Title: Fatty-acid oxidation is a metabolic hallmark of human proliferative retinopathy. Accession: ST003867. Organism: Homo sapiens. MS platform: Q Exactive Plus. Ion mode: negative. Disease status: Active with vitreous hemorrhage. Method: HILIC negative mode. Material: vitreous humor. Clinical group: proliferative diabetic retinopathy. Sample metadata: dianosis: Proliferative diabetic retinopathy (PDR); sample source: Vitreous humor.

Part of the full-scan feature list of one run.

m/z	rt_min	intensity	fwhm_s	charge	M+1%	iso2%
94.981	12.65	8.3e6	3	-	-	-
142.017	12.69	9.0e6	8	1	1	-
164.012	12.69	8.0e6	8	2	18	-
120.022	12.70	1.5e7	8	-	-	-
329.031	12.70	4.2e6	8	-	-	-
120.523	12.71	2.4e6	8	-	-	-
141.017	12.72	2.0e6	5	1	3	-
175.043	12.75	5.9e6	2	-	-	-
94.981	12.79	6.6e6	2	-	-	-
120.022	12.85	1.9e6	2	-	-	-
141.017	12.85	1.7e6	3	-	-	-
94.981	12.88	7.2e6	4	-	-	-
175.043	13.00	6.2e6	27	-	-	-
94.981	13.10	7.2e6	5	-	-	-
94.981	13.16	6.8e6	3	-	-	-
141.017	13.27	1.8e6	4	-	-	-
175.043	13.30	6.2e6	6	-	-	-
141.017	13.30	1.7e6	2	-	-	-
94.981	13.39	8.0e6	2	-	-	-
175.043	13.39	6.3e6	13	-	-	-
141.017	13.53	1.8e6	8	-	-	-
94.981	13.54	7.8e6	4	-	-	-
94.981	13.59	7.1e6	2	-	-	-
94.981	13.68	7.3e6	3	-	-	-
94.981	13.73	6.5e6	2	-	-	-
94.981	13.77	8.2e6	3	-	-	-
94.981	13.79	8.4e6	2	-	-	-
94.981	13.82	8.5e6	1	1	0	-
94.981	13.83	8.9e6	1	1	0	-
175.043	13.87	1.1e7	21	-	-	-
94.981	13.89	9.1e6	2	-	-	-
94.981	13.91	9.4e6	2	-	-	-
76.970	13.91	1.9e6	2	-	-	-
155.002	13.92	4.4e6	296	-	-	-
94.981	13.96	9.8e6	4	-	-	-
76.970	13.96	1.9e6	2	-	-	-
175.043	13.99	1.5e7	8	-	-	-
154.947	13.99	8.7e6	23	-	-	-
94.981	13.99	9.7e6	2	-	-	-
76.970	14.04	2.2e6	2	-	-	-
76.970	14.05	2.0e6	2	-	-	-
94.981	14.09	9.8e6	1	-	-	-
76.970	14.09	2.0e6	1	-	-	-
94.981	14.12	8.9e6	1	-	-	-
94.981	14.13	1.1e7	7	-	-	-
76.970	14.16	2.1e6	2	-	-	-
248.973	14.16	1.8e6	28	-	-	-
175.043	14.19	1.9e7	15	-	-	-
76.970	14.19	2.3e6	1	-	-	-
76.970	14.22	1.7e6	1	-	-	-
94.981	14.23	8.6e6	1	-	-	-
94.981	14.28	9.2e6	4	-	-	-
76.970	14.28	2.0e6	2	-	-	-
94.981	14.39	7.5e6	5	-	-	-
89.024	14.47	2.0e6	6	-	-	-
141.017	14.50	1.8e6	2	-	-	-
89.024	14.50	2.0e6	1	-	-	-
175.043	14.53	2.0e7	18	-	-	-
89.024	14.53	2.1e6	4	-	-	-
141.017	14.55	1.8e6	4	-	-	-
94.981	14.60	5.6e6	11	-	-	-
141.017	14.61	1.9e6	3	-	-	-
89.024	14.65	2.4e6	2	-	-	-
141.017	14.68	1.9e6	4	-	-	-
255.233	14.70	4.3e6	6	1	18	-
89.024	14.75	3.9e6	3	-	-	-
89.024	14.76	3.8e6	4	-	-	-
248.973	14.83	1.1e7	15	1	2	-
89.024	14.91	2.5e6	7	-	-	-
141.017	14.91	1.8e6	2	-	-	-
141.017	14.94	1.9e6	3	-	-	-
89.024	15.02	1.8e6	6	-	-	-
108.996	15.07	2.5e6	7	-	-	-
141.017	15.10	1.8e6	1	-	-	-
76.970	15.12	2.1e6	3	-	-	-
76.970	15.17	2.2e6	2	-	-	-
76.970	15.20	2.2e6	2	-	-	-
76.970	15.22	2.2e6	1	-	-	-
175.043	15.26	2.4e7	43	-	-	-
94.981	15.28	7.7e6	22	-	-	-
175.043	15.31	2.6e7	2	-	-	-
94.981	15.37	7.8e6	5	-	-	-
76.970	15.37	3.1e6	7	-	-	-
94.981	15.38	7.7e6	2	-	-	-
76.970	15.40	3.0e6	2	-	-	-
94.981	15.41	8.1e6	1	-	-	-
175.043	15.42	2.6e7	9	-	-	-
76.970	15.42	3.3e6	2	-	-	-
76.970	15.47	3.3e6	2	-	-	-
94.981	15.48	8.0e6	6	-	-	-
175.043	15.48	2.7e7	2	-	-	-
90.986	15.48	2.0e6	4	-	-	-
175.043	15.50	2.5e7	2	-	-	-
175.043	15.54	2.6e7	1	-	-	-
108.996	15.55	1.1e7	18	-	-	-
76.970	15.55	3.7e6	5	-	-	-
76.970	15.60	3.7e6	3	-	-	-
76.970	15.61	3.7e6	1	-	-	-
108.996	15.63	1.2e7	4	-	-	-
76.970	15.65	3.9e6	3	-	-	-
76.970	15.67	4.0e6	2	-	-	-
175.043	15.69	2.8e7	11	-	-	-
108.996	15.69	1.3e7	4	-	-	-
175.043	15.73	2.5e7	1	-	-	-
175.043	15.81	2.8e7	7	-	-	-
76.970	15.82	4.4e6	2	-	-	-
76.970	15.85	4.3e6	2	-	-	-
175.043	15.88	2.9e7	3	-	-	-
76.970	15.91	4.6e6	3	-	-	-
175.043	15.95	2.8e7	3	-	-	-
